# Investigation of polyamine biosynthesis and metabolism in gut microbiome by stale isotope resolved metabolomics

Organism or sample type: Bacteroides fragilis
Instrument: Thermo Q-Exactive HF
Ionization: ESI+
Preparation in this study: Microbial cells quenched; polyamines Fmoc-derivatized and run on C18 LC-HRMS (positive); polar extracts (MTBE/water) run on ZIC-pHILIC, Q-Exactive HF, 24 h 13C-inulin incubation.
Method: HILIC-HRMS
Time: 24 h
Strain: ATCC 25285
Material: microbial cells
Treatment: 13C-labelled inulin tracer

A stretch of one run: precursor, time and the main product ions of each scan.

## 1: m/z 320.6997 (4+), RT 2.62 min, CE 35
303.3058 0.321
303.1812 0.266
250.1543 0.252
216.1236 0.446
202.1077 1.000
184.1336 0.235
173.1287 0.510
145.0498 0.295
143.0944 0.691
135.1172 0.207
123.1172 0.719
109.1016 0.206
97.1018 0.262
95.0860 0.371

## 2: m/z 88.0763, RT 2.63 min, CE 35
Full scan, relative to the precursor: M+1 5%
88.0763 1.000
70.0659 0.046

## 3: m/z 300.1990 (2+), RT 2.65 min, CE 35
300.2002 0.299
282.2798 0.231
250.1548 0.427
216.1234 0.716
202.1077 0.692
193.1389 1.000
159.0655 0.265
155.0818 0.215
143.0943 0.687
123.1172 0.681
102.0919 0.583
86.0971 0.238
81.0706 0.256
70.0660 0.261

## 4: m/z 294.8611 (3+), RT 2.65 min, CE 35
276.1446 1.000
258.1340 0.706
230.1389 0.567
216.1236 0.265
202.1075 0.628
193.1391 0.176
149.0236 0.626
143.0943 0.424
132.1020 0.213
123.1173 0.496
120.0812 0.523
102.0919 0.170
86.0972 0.217
81.0706 0.188

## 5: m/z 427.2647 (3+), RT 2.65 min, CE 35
284.6835 0.195
284.1857 0.148
250.1547 0.218
244.1296 0.359
229.0018 0.427
216.1234 0.747
215.1394 0.229
214.9857 0.229
202.1077 1.000
184.1335 0.300
159.0653 0.244
145.0498 0.243
143.0943 0.417
123.1172 0.518

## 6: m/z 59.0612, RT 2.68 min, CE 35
59.0612 1.000

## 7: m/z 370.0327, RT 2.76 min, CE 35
285.1821 0.150
284.6835 0.243
284.1858 0.178
270.1198 0.232
250.1547 0.221
245.1498 0.147
216.1234 0.310
213.0990 0.143
202.1076 1.000
184.1335 0.219
159.0653 0.134
156.0771 0.664
145.0496 0.215
143.0944 0.507

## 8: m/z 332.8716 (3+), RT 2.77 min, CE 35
314.2775 0.464
237.1234 0.481
225.0432 0.382
223.0639 0.682
216.1236 0.577
202.1076 1.000
185.1652 0.355
173.1287 0.869
156.0770 0.731
143.0943 0.817
136.0760 0.389
123.1172 0.771
86.0971 0.697
72.0816 0.484

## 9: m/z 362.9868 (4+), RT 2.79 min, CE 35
340.3214 0.219
302.1965 0.149
300.2902 1.000
284.6838 0.166
284.1862 0.155
256.2638 0.536
245.1497 0.126
216.1235 0.212
202.1078 0.839
184.1338 0.153
145.0499 0.136
143.0945 0.299
123.1173 0.524
102.0920 0.381

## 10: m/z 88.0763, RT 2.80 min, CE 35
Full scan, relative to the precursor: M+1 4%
88.0764 1.000
72.0453 0.010
70.0660 0.043
54.9996 0.007

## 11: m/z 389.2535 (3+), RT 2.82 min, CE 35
299.0618 0.348
284.6834 0.215
284.1862 0.255
225.0433 0.420
223.0639 0.419
216.1233 0.548
202.1076 1.000
193.1389 0.373
184.1336 0.283
143.0943 0.326
123.1172 0.684
102.0919 0.360
84.0814 0.259
81.0706 0.215

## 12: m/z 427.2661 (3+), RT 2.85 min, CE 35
355.8914 0.170
285.1831 0.199
284.6832 0.199
284.1864 0.187
250.1545 0.238
229.0019 0.371
216.1233 0.783
214.9860 0.188
202.1077 1.000
184.1334 0.190
159.0655 0.195
145.0497 0.223
143.0944 0.456
123.1172 0.551

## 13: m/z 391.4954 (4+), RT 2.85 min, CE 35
355.1861 0.056
285.1843 0.047
284.6837 0.091
250.1545 0.081
216.1235 0.174
202.1077 0.326
184.1336 0.078
167.0343 0.094
159.0657 0.060
150.0269 0.063
149.0236 1.000
145.0496 0.089
143.0944 0.136
123.1173 0.163

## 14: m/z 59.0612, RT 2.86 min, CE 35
59.0612 1.000
58.0659 0.008

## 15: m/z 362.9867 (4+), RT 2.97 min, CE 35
340.3210 0.191
302.1964 0.185
301.2934 0.199
300.2902 0.984
284.6834 0.202
284.1858 0.176
256.2637 0.505
216.1232 0.249
202.1076 1.000
184.1333 0.164
145.0497 0.181
143.0944 0.515
123.1172 0.522
102.0919 0.357

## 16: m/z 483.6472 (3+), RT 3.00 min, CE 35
485.2841 0.203
340.3214 0.175
334.7280 0.150
285.1826 0.237
284.6834 0.375
284.1858 0.279
216.1234 0.544
203.1116 0.136
202.1078 1.000
184.1337 0.234
145.0500 0.139
143.0945 0.151
123.1173 0.427
102.0917 0.245

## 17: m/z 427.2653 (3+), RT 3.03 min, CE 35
355.8911 0.148
285.1827 0.182
284.6837 0.252
284.1859 0.201
250.1548 0.239
229.0018 0.377
216.1234 0.737
214.9863 0.151
202.1077 1.000
184.1335 0.249
159.0655 0.210
145.0497 0.190
143.0944 0.433
123.1173 0.566

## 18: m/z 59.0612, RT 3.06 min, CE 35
59.0612 1.000
52.5655 0.010

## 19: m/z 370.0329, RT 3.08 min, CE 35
324.2167 0.127
285.0103 0.119
284.6837 0.232
284.1855 0.166
250.1548 0.144
245.1501 0.117
216.1231 0.365
213.0988 0.119
202.1078 1.000
190.1246 0.114
184.1335 0.193
156.0771 0.362
145.0499 0.247
143.0944 0.490

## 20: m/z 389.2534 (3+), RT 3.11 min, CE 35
299.0617 0.406
284.6835 0.273
284.1862 0.229
225.0431 0.430
223.0638 0.542
216.1236 0.607
202.1077 1.000
193.1389 0.262
184.1338 0.315
145.0499 0.225
143.0943 0.547
123.1173 0.713
102.0918 0.282
84.0815 0.244

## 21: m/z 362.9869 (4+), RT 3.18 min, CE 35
340.3215 0.169
302.1970 0.174
301.2942 0.162
300.2902 1.000
284.6836 0.144
283.2635 0.142
256.2640 0.467
216.1238 0.205
202.1077 0.946
184.1336 0.196
145.0499 0.176
143.0944 0.291
123.1173 0.601
102.0919 0.342

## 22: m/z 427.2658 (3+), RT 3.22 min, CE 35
355.8918 0.186
285.1823 0.176
284.6837 0.322
284.1863 0.149
250.1544 0.234
229.0017 0.347
216.1235 0.746
214.9861 0.169
202.1076 1.000
184.1336 0.220
159.0654 0.248
145.0497 0.222
143.0943 0.414
123.1172 0.504

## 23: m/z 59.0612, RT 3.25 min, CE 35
59.0869 0.010
59.0613 1.000

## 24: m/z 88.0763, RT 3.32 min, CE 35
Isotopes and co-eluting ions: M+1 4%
88.0763 1.000
73.0831 0.006
72.0451 0.009
70.0659 0.033

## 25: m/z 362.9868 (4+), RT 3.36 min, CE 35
304.8679 0.153
302.1964 0.144
301.2935 0.200
300.2900 1.000
284.1859 0.178
256.2639 0.470
216.1235 0.259
202.1077 0.822
184.1335 0.151
145.0498 0.194
143.0944 0.298
132.1021 0.159
123.1173 0.494
102.0919 0.371

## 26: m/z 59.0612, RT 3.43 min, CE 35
59.0612 1.000
56.9621 0.008

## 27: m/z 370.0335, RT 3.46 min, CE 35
355.0713 0.318
285.1834 0.236
285.0102 0.300
284.6835 0.169
250.1546 0.227
245.1494 0.150
216.1237 0.540
202.1078 1.000
184.1338 0.178
159.0656 0.160
156.0770 0.177
145.0499 0.200
143.0944 0.564
132.1022 0.308

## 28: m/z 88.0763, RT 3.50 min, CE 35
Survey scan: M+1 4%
88.0764 1.000
72.0451 0.008
70.0660 0.027

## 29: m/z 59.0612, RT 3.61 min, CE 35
59.0612 1.000
58.0660 0.013

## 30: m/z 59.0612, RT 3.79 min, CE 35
59.0612 1.000
56.8360 0.017
55.9307 0.020
